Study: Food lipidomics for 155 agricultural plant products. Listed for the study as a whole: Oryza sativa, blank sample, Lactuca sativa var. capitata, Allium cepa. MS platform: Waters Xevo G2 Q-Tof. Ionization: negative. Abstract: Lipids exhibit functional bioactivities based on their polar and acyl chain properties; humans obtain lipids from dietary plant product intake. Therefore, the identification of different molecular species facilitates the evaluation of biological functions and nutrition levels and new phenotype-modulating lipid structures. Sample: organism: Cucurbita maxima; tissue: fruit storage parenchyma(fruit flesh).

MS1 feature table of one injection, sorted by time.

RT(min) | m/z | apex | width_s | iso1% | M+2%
8.86 | 692.445 | 4.5e2 | 4 | - | -
8.86 | 162.839 | 3.0e2 | 2 | - | -
8.87 | 180.843 | 7.2e2 | 3 | - | -
8.88 | 148.053 | 2.4e2 | 2 | - | -
8.88 | 697.467 | 3.8e2 | 2 | - | -
8.88 | 921.749 | 3.0e2 | 2 | - | -
8.90 | 691.437 | 7.4e2 | 5 | - | -
8.90 | 320.718 | 2.9e2 | 2 | - | -
8.90 | 174.958 | 2.6e2 | 2 | - | -
8.90 | 919.743 | 3.9e2 | 3 | - | -
8.90 | 699.486 | 2.2e2 | 1 | - | -
8.91 | 921.752 | 4.6e2 | 1 | - | -
8.91 | 674.486 | 4.1e2 | 1 | - | -
8.92 | 694.463 | 2.4e2 | 1 | - | -
8.92 | 121.042 | 2.2e2 | 1 | - | -
8.93 | 737.434 | 4.4e2 | 1 | - | -
8.93 | 293.175 | 3.4e2 | 2 | - | -
8.93 | 696.471 | 3.0e2 | 2 | - | -
8.93 | 113.001 | 2.2e2 | 2 | - | -
8.93 | 134.035 | 7.5e2 | 1 | - | -
8.93 | 219.846 | 5.3e2 | 8 | - | -
8.93 | 199.806 | 3.1e2 | 2 | - | -
8.93 | 673.466 | 3.1e2 | 1 | - | -
8.94 | 694.454 | 5.2e2 | 2 | - | -
8.94 | 136.053 | 2.3e2 | 2 | - | -
8.94 | 195.813 | 3.5e2 | 6 | - | -
8.95 | 322.717 | 3.0e2 | 3 | - | -
8.95 | 142.885 | 4.2e2 | 3 | - | -
8.97 | 672.469 | 7.0e2 | 3 | 42 | 19
8.97 | 106.041 | 2.3e2 | 3 | - | -
8.98 | 697.478 | 6.2e2 | 4 | - | -
8.98 | 221.843 | 4.1e2 | 6 | - | -
8.98 | 699.493 | 2.2e2 | 2 | - | -
8.98 | 197.807 | 6.1e2 | 2 | - | -
8.98 | 123.055 | 2.7e2 | 1 | - | -
8.98 | 136.052 | 2.3e2 | 1 | - | -
8.99 | 195.815 | 6.0e2 | 3 | - | -
9.00 | 127.052 | 3.0e2 | 3 | - | -
9.02 | 123.058 | 2.5e2 | 1 | - | -
9.03 | 100.935 | 2.3e2 | 3 | - | -
9.03 | 754.423 | 3.2e2 | 4 | - | -
9.03 | 187.944 | 2.4e2 | 4 | - | -
9.03 | 199.803 | 3.5e2 | 4 | - | -
9.04 | 791.422 | 3.5e2 | 2 | - | -
9.04 | 673.476 | 2.5e2 | 2 | - | -
9.04 | 691.434 | 7.4e2 | 4 | - | -
9.04 | 187.938 | 3.6e2 | 1 | - | -
9.04 | 696.462 | 2.2e2 | 3 | - | -
9.05 | 201.955 | 3.8e2 | 3 | - | -
9.05 | 322.716 | 2.8e2 | 3 | - | -
9.05 | 195.810 | 6.6e2 | 3 | - | -
9.05 | 182.839 | 2.6e2 | 3 | - | -
9.05 | 157.929 | 2.4e2 | 2 | - | -
9.06 | 485.282 | 5.0e2 | 2 | - | -
9.06 | 107.024 | 2.5e2 | 2 | - | -
9.07 | 693.457 | 5.6e2 | 3 | - | -
9.07 | 697.476 | 3.7e2 | 4 | - | -
9.08 | 146.968 | 2.6e2 | 2 | - | -
9.08 | 136.050 | 2.3e2 | 2 | - | -
9.09 | 691.428 | 7.4e2 | 1 | - | -
9.09 | 158.977 | 2.5e2 | 2 | - | -
9.10 | 320.716 | 3.4e2 | 2 | - | -
9.10 | 121.043 | 2.7e2 | 2 | - | -
9.10 | 148.051 | 2.1e2 | 2 | - | -
9.11 | 123.056 | 3.4e2 | 2 | - | -
9.11 | 672.464 | 4.5e2 | 3 | - | -
9.12 | 734.463 | 3.0e2 | 2 | - | -
9.12 | 146.879 | 2.2e2 | 3 | - | -
9.13 | 322.719 | 5.1e2 | 2 | - | -
9.13 | 221.838 | 3.0e2 | 2 | - | -
9.14 | 142.883 | 4.3e2 | 6 | - | -
9.14 | 144.883 | 4.1e2 | 3 | - | -
9.14 | 127.048 | 2.7e2 | 2 | - | -
9.15 | 694.462 | 2.9e2 | 2 | - | -
9.15 | 485.281 | 2.3e2 | 2 | - | -
9.16 | 695.471 | 4.9e2 | 5 | - | -
9.17 | 197.813 | 6.9e2 | 4 | - | -
9.18 | 672.466 | 6.1e2 | 3 | - | -
9.18 | 692.437 | 4.8e2 | 2 | - | -
9.18 | 195.809 | 7.3e2 | 2 | - | -
9.18 | 485.293 | 2.2e2 | 3 | - | -
9.19 | 322.713 | 4.7e2 | 6 | - | -
9.19 | 100.935 | 2.7e2 | 6 | - | -
9.20 | 320.713 | 2.7e2 | 2 | - | -
9.21 | 672.477 | 5.0e2 | 3 | - | -
9.21 | 106.042 | 2.3e2 | 3 | - | -
9.21 | 670.460 | 7.3e2 | 3 | - | -
9.22 | 160.843 | 4.1e2 | 2 | - | -
9.22 | 157.933 | 2.2e2 | 4 | - | -
9.22 | 136.051 | 2.2e2 | 6 | - | -
9.22 | 221.837 | 3.4e2 | 2 | - | -
9.23 | 697.472 | 2.9e2 | 2 | - | -
9.23 | 123.055 | 2.6e2 | 2 | - | -
9.23 | 158.974 | 2.6e2 | 6 | - | -
9.24 | 692.450 | 2.3e2 | 3 | - | -
9.24 | 320.720 | 4.5e2 | 2 | - | -
9.24 | 697.487 | 3.5e2 | 3 | - | -
9.24 | 127.050 | 2.5e2 | 2 | - | -
9.25 | 199.801 | 5.2e2 | 3 | - | -
9.25 | 694.447 | 2.9e2 | 3 | - | -
